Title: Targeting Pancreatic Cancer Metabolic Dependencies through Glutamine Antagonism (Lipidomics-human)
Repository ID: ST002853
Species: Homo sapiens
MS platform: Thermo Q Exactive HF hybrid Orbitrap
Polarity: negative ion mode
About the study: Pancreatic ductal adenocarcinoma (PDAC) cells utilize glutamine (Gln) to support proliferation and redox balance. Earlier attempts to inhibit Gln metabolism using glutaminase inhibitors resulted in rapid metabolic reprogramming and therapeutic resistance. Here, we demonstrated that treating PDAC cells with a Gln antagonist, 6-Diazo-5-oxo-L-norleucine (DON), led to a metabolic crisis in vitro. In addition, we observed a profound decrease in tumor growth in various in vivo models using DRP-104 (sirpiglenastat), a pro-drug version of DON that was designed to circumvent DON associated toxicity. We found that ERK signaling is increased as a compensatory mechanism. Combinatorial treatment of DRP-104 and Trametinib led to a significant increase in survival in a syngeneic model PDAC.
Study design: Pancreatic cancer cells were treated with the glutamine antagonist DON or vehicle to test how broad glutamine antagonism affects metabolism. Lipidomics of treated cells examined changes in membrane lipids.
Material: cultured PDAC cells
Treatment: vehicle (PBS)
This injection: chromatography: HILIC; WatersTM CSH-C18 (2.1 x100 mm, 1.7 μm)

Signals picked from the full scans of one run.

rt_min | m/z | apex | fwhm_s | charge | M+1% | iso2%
2.46 | 802.5596 | 4.0e4 | 16 | - | - | -
2.46 | 188.0931 | 3.6e4 | 9 | - | - | -
2.46 | 759.4958 | 3.6e4 | 10 | - | - | -
2.46 | 720.4876 | 3.3e4 | 13 | - | - | -
2.46 | 130.0858 | 2.8e4 | 12 | - | - | -
2.48 | 806.5880 | 1.1e5 | 27 | 1 | 49 | -
2.48 | 671.4625 | 1.0e5 | 17 | - | - | -
2.48 | 534.4875 | 9.5e4 | 15 | - | - | -
2.48 | 644.5965 | 9.2e4 | 13 | 1 | 36 | -
2.48 | 392.7599 | 9.0e4 | 20 | - | - | -
2.48 | 223.0274 | 9.0e4 | 30 | - | - | -
2.48 | 77.7876 | 8.8e4 | 15 | - | - | -
2.48 | 239.0731 | 8.7e4 | 17 | - | - | -
2.48 | 77.7822 | 8.1e4 | 15 | - | - | -
2.48 | 407.2942 | 7.5e4 | 9 | - | - | -
2.48 | 121.4425 | 7.0e4 | 17 | - | - | -
2.48 | 647.6151 | 7.0e4 | 11 | - | - | -
2.48 | 787.5282 | 6.7e4 | 30 | - | - | -
2.48 | 121.5291 | 6.7e4 | 16 | - | - | -
2.48 | 733.4812 | 6.5e4 | 29 | - | - | -
2.48 | 121.5519 | 5.7e4 | 13 | - | - | -
2.48 | 337.3095 | 5.4e4 | 19 | - | - | -
2.48 | 378.7429 | 5.0e4 | 11 | - | - | -
2.48 | 121.4802 | 4.9e4 | 13 | - | - | -
2.48 | 77.7725 | 4.9e4 | 20 | - | - | -
2.48 | 121.5256 | 4.9e4 | 22 | - | - | -
2.48 | 890.5804 | 4.9e4 | 31 | - | - | -
2.48 | 77.7505 | 4.7e4 | 21 | - | - | -
2.48 | 77.7713 | 4.6e4 | 17 | - | - | -
2.48 | 87.0438 | 4.3e4 | 18 | - | - | -
2.48 | 146.0231 | 3.8e4 | 17 | - | - | -
2.48 | 857.5156 | 3.8e4 | 18 | - | - | -
2.52 | 121.5363 | 9.6e4 | 13 | - | - | -
2.52 | 323.7983 | 9.5e4 | 19 | - | - | -
2.52 | 121.5127 | 9.5e4 | 16 | - | - | -
2.52 | 309.8711 | 9.4e4 | 16 | - | - | -
2.52 | 717.5233 | 9.2e4 | 29 | - | - | -
2.52 | 698.5544 | 9.0e4 | 27 | - | - | -
2.52 | 112.9840 | 8.8e4 | 13 | - | - | -
2.52 | 326.5778 | 8.3e4 | 19 | - | - | -
2.52 | 93.4917 | 7.4e4 | 19 | - | - | -
2.52 | 365.3415 | 7.0e4 | 18 | - | - | -
2.52 | 77.7835 | 6.9e4 | 26 | - | - | -
2.52 | 312.4732 | 6.8e4 | 19 | - | - | -
2.52 | 116.9330 | 6.7e4 | 15 | - | - | -
2.52 | 753.5449 | 6.2e4 | 22 | - | - | -
2.52 | 121.5275 | 5.8e4 | 26 | - | - | -
2.52 | 225.0572 | 5.8e4 | 17 | - | - | -
2.52 | 77.7584 | 5.6e4 | 24 | - | - | -
2.52 | 121.5182 | 5.5e4 | 19 | - | - | -
2.52 | 77.7515 | 5.1e4 | 20 | - | - | -
2.52 | 86.9752 | 4.4e4 | 24 | - | - | -
2.52 | 808.5042 | 4.2e4 | 30 | - | - | -
2.52 | 730.5360 | 3.8e4 | 21 | - | - | -
2.52 | 121.5494 | 3.4e4 | 16 | - | - | -
2.52 | 639.5555 | 3.4e4 | 17 | - | - | -
2.52 | 415.2772 | 3.3e4 | 19 | - | - | -
2.52 | 340.6851 | 3.3e4 | 11 | - | - | -
2.52 | 105.2268 | 3.3e4 | 19 | - | - | -
2.52 | 77.7299 | 3.2e4 | 13 | - | - | -
2.55 | 77.7325 | 1.2e5 | 17 | - | - | -
2.55 | 387.2463 | 1.1e5 | 11 | - | - | -
2.55 | 780.5712 | 1.1e5 | 25 | 1 | 29 | -
2.55 | 686.4737 | 1.1e5 | 22 | 1 | 32 | -
2.55 | 486.2128 | 1.0e5 | 17 | - | - | -
2.55 | 355.2275 | 1.0e5 | 13 | - | - | -
2.55 | 804.5732 | 9.2e4 | 13 | - | - | -
2.55 | 419.2549 | 8.8e4 | 11 | - | - | -
2.55 | 376.3209 | 8.7e4 | 16 | - | - | -
2.55 | 77.7841 | 8.7e4 | 9 | - | - | -
2.55 | 279.1473 | 8.5e4 | 17 | - | - | -
2.55 | 646.6119 | 8.5e4 | 16 | - | - | -
2.55 | 699.4937 | 8.2e4 | 15 | - | - | -
2.55 | 329.2476 | 7.9e4 | 11 | - | - | -
2.55 | 776.5467 | 7.7e4 | 23 | - | - | -
2.55 | 79.9555 | 7.6e4 | 22 | - | - | -
2.55 | 77.7660 | 7.5e4 | 13 | - | - | -
2.55 | 672.4666 | 7.5e4 | 13 | - | - | -
2.55 | 121.5392 | 7.4e4 | 11 | - | - | -
2.55 | 379.2627 | 7.4e4 | 13 | - | - | -
2.55 | 121.4441 | 7.4e4 | 16 | - | - | -
2.55 | 327.1629 | 7.3e4 | 11 | - | - | -
2.55 | 77.7735 | 7.3e4 | 13 | - | - | -
2.55 | 689.4928 | 7.3e4 | 24 | - | - | -
2.55 | 121.5431 | 7.3e4 | 18 | - | - | -
2.55 | 121.5231 | 7.2e4 | 17 | - | - | -
2.55 | 256.2016 | 6.9e4 | 15 | - | - | -
2.55 | 121.4951 | 6.8e4 | 16 | - | - | -
2.55 | 121.5205 | 6.8e4 | 22 | - | - | -
2.55 | 77.8007 | 6.5e4 | 15 | - | - | -
2.55 | 295.2634 | 6.3e4 | 15 | - | - | -
2.55 | 77.7808 | 6.0e4 | 15 | - | - | -
2.55 | 254.2682 | 6.0e4 | 15 | - | - | -
2.55 | 211.0415 | 5.8e4 | 8 | - | - | -
2.55 | 79.9546 | 5.6e4 | 26 | - | - | -
2.55 | 77.7399 | 5.5e4 | 17 | - | - | -
2.55 | 121.5156 | 5.4e4 | 24 | - | - | -
2.55 | 378.7448 | 5.4e4 | 27 | - | - | -
2.55 | 77.7593 | 5.4e4 | 15 | - | - | -
2.55 | 121.0280 | 5.2e4 | 25 | - | - | -
